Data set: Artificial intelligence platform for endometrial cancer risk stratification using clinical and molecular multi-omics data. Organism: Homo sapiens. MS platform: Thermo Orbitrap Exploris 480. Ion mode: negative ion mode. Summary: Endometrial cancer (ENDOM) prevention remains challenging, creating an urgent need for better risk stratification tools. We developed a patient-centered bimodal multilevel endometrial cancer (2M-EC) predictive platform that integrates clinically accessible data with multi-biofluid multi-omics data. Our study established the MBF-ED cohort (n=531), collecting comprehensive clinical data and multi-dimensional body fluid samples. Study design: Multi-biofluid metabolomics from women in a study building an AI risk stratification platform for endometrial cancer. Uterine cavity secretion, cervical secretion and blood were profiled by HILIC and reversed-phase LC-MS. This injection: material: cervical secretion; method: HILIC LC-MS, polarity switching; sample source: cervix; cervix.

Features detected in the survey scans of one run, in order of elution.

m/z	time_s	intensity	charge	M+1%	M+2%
445.132	292	1.6e5	-	-	-
387.236	292	1.6e5	-	-	-
387.053	293	4.4e5	-	-	-
204.014	293	2.3e5	-	-	-
403.027	293	1.7e5	-	-	-
573.289	293	3.7e5	1	39	-
934.900	293	3.1e5	-	-	-
183.029	293	2.2e5	-	-	-
111.031	293	1.9e5	-	-	-
98.025	294	1.4e6	-	-	-
96.020	294	7.5e5	-	-	-
128.072	294	3.5e5	-	-	-
146.046	295	2.3e6	1	6	-
102.020	295	2.0e6	-	-	-
73.030	295	4.7e5	-	-	-
231.023	295	1.8e5	-	-	-
84.009	295	1.5e5	-	-	-
407.131	295	1.5e5	-	-	-
198.008	295	1.5e5	-	-	-
101.024	295	1.4e6	-	-	-
179.997	295	7.5e5	1	13	-
409.146	295	3.9e5	1	20	-
875.873	296	2.4e5	-	-	-
103.004	296	2.1e5	-	-	-
503.103	296	1.9e5	-	-	-
276.145	296	1.8e5	-	-	-
163.025	296	1.7e5	-	-	-
126.020	297	4.5e5	-	-	-
82.030	297	3.0e5	-	-	-
221.067	297	2.1e5	-	-	-
847.868	297	2.1e6	1	24	5
788.850	297	9.7e5	-	-	-
222.135	297	2.6e5	-	-	-
99.009	297	1.9e5	-	-	-
237.125	297	1.9e5	-	-	-
166.062	297	1.8e5	-	-	-
116.035	298	7.9e5	-	-	-
365.120	299	5.0e5	1	16	-
226.083	299	3.3e5	-	-	-
151.007	299	3.1e5	-	-	-
890.874	299	5.6e5	1	31	-
124.007	300	2.8e5	-	-	-
629.060	300	2.1e5	-	-	-
876.858	300	2.1e5	-	-	-
144.067	300	1.9e5	-	-	-
186.997	300	1.8e5	-	-	-
87.540	300	1.7e5	-	-	-
805.862	301	3.9e5	-	-	-
130.051	301	2.8e5	-	-	-
89.026	301	2.4e5	-	-	-
91.537	301	1.7e5	-	-	-
861.847	301	1.5e5	-	-	-
602.041	301	1.4e5	-	-	-
163.061	301	1.8e5	-	-	-
310.174	301	1.7e5	-	-	-
244.130	301	1.5e5	-	-	-
230.047	301	1.4e5	-	-	-
834.885	302	2.5e5	-	-	-
100.040	302	1.8e5	-	-	-
222.098	302	1.8e5	-	-	-
328.045	302	1.6e5	-	-	-
936.899	302	1.5e5	-	-	-
93.046	303	2.9e5	-	-	-
102.020	303	1.6e6	-	-	-
543.279	303	6.3e5	1	21	-
148.044	303	5.6e5	-	-	-
187.109	303	4.9e5	-	-	-
306.076	303	2.0e5	-	-	-
932.884	303	2.0e5	-	-	-
601.328	304	2.3e6	1	34	7
103.040	304	1.4e6	-	-	-
810.840	304	7.6e5	1	20	36
623.310	304	2.6e5	1	40	-
211.001	304	1.7e5	-	-	-
639.283	304	1.5e5	-	-	-
350.040	304	1.5e5	-	-	-
837.858	305	2.2e6	1	20	4
774.863	305	6.6e5	1	23	-
385.223	305	2.5e5	1	30	-
172.958	305	2.2e5	-	-	-
245.044	305	1.8e5	-	-	-
137.036	305	8.4e5	-	-	-
124.007	305	4.4e5	-	-	-
93.046	305	4.3e5	-	-	-
144.030	305	3.7e5	-	-	-
724.946	305	3.0e5	1	31	-
305.023	305	2.7e5	-	-	-
177.041	305	2.6e5	-	-	-
229.145	305	1.7e5	-	-	-
789.852	305	1.6e5	-	-	-
403.000	305	1.4e5	-	-	-
166.984	305	1.4e5	-	-	-
116.929	306	9.3e5	-	-	-
375.070	306	4.0e5	-	-	-
867.773	306	2.3e5	1	26	105
194.906	306	1.8e5	-	-	-
697.926	306	1.5e5	-	-	-
377.067	306	1.5e5	-	-	-
91.537	306	1.4e5	-	-	-
146.966	307	3.6e5	-	-	-
402.089	307	3.2e5	-	-	-
113.024	307	2.5e5	-	-	-
387.026	307	2.1e5	-	-	-
132.923	307	1.5e5	-	-	-
156.991	308	8.3e5	-	-	-
745.947	308	2.0e5	-	-	-
282.006	308	1.7e5	-	-	-
554.217	308	1.5e5	-	-	-
899.799	309	1.4e6	1	19	96
97.767	309	1.1e6	-	-	-
1007.990	309	3.2e5	-	-	-
141.924	309	1.9e5	-	-	-
964.910	309	2.0e6	1	36	-
95.095	309	1.5e6	-	-	-
937.808	309	1.3e6	1	32	-
98.209	309	9.9e5	-	-	-
893.872	309	9.7e5	-	-	-
951.825	309	6.3e5	-	-	-
943.856	309	6.1e5	-	-	-
971.885	309	4.2e5	1	52	-
269.212	309	4.1e5	-	-	-
1130.051	309	4.1e5	-	-	-
980.939	309	4.0e5	-	-	-
1046.918	309	3.8e5	-	-	-
95.207	309	3.3e5	-	-	-
959.848	309	2.7e5	-	-	-
171.041	309	2.5e5	-	-	-
110.025	309	2.4e5	-	-	-
114.056	309	2.4e5	-	-	-
220.720	309	2.3e5	-	-	-
951.878	309	2.1e5	-	-	-
122.025	309	1.9e5	-	-	-
111.436	309	1.8e5	-	-	-
947.785	310	2.2e6	1	27	-
908.883	310	2.2e6	1	37	-
901.876	310	1.9e6	1	22	-
91.209	310	1.2e6	-	-	-
1027.930	310	1.1e6	1	44	-
997.920	310	1.0e6	1	36	-
1005.904	310	9.6e5	-	-	-
961.896	310	9.6e5	-	-	-
841.854	310	9.2e5	-	-	-
126.905	310	8.7e5	-	-	-
907.895	310	8.2e5	-	-	-
917.851	310	6.9e5	-	-	-
936.879	310	6.2e5	-	-	-
915.860	310	5.5e5	-	-	-
260.023	310	5.5e5	-	-	-
983.903	310	5.4e5	-	-	-
95.317	310	5.3e5	-	-	-
981.888	310	4.8e5	-	-	-
923.886	310	4.8e5	-	-	-
1023.982	310	4.7e5	-	-	-
199.072	310	4.5e5	-	-	-
935.883	310	4.4e5	-	-	-
953.894	310	3.5e5	-	-	-
142.020	310	3.4e5	-	-	-
1019.952	310	3.3e5	-	-	-
904.890	310	2.8e5	-	-	-
985.909	310	2.3e5	-	-	-
691.960	310	2.2e5	-	-	-
97.767	311	2.5e6	-	-	-
103.040	311	1.7e6	-	-	-
98.025	311	1.3e6	-	-	-
925.897	311	1.1e6	-	-	-
865.878	311	8.9e5	-	-	-
97.878	311	5.9e5	-	-	-
615.307	311	4.3e5	-	-	-
188.093	311	2.2e5	-	-	-
112.040	311	3.1e5	-	-	-
75.009	312	2.0e6	-	-	-
1107.858	312	5.7e5	-	-	-
117.056	312	2.2e5	-	-	-
1091.885	313	1.7e6	1	40	-
341.012	313	4.1e5	-	-	-
880.953	313	3.4e5	-	-	-
125.036	313	2.4e5	-	-	-
105.211	313	6.7e5	-	-	-
236.226	313	6.4e5	-	-	-
129.056	313	4.1e5	-	-	-
330.040	313	4.1e5	-	-	-
146.046	314	2.7e6	-	-	-
126.012	314	9.6e5	-	-	-
125.004	314	6.0e5	-	-	-
787.036	314	2.5e5	-	-	-
217.083	315	5.2e5	-	-	-
169.051	315	4.4e5	-	-	-
253.217	315	4.0e5	-	-	-
206.010	315	3.9e5	-	-	-
297.244	315	3.1e5	-	-	-
106.981	315	2.8e5	-	-	-
80.965	315	2.5e5	-	-	-
143.071	315	2.4e5	-	-	-
199.969	315	2.2e5	-	-	-
248.973	315	3.9e5	-	-	-
261.028	315	3.1e5	-	-	-
912.050	315	2.8e5	-	-	-
919.798	316	1.3e6	-	-	-
874.093	316	7.5e5	1	36	51
930.871	316	6.7e5	-	-	-
